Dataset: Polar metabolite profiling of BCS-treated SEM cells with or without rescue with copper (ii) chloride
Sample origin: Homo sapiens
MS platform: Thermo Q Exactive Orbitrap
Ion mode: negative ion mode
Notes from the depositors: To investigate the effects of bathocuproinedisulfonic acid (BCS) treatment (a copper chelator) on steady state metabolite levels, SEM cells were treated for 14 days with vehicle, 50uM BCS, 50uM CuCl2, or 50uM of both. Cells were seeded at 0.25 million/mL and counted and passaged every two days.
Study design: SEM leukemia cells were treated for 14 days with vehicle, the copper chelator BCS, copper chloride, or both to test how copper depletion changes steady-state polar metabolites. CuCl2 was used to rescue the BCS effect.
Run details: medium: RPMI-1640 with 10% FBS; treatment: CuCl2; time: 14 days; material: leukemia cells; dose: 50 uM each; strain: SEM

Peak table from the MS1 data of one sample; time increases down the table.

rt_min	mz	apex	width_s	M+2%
19.30	260.906	2.0e5	23	-
19.30	474.730	1.8e5	19	-
19.30	514.683	1.7e5	17	-
19.30	118.964	1.2e5	27	-
19.32	338.816	2.0e5	19	-
19.32	432.738	1.9e5	18	-
19.33	374.774	9.4e5	20	36
19.33	237.865	1.8e5	17	-
19.33	210.882	1.3e5	20	-
19.35	294.826	4.9e5	19	12
19.35	596.669	1.7e5	23	-
19.35	612.645	1.1e5	18	-
19.56	91.022	2.0e6	25	-
19.66	382.819	1.9e5	16	-
19.74	166.054	5.4e5	60	-
19.76	326.852	2.5e5	20	-
19.92	166.055	5.3e5	9	-
19.94	172.958	1.1e6	20	-
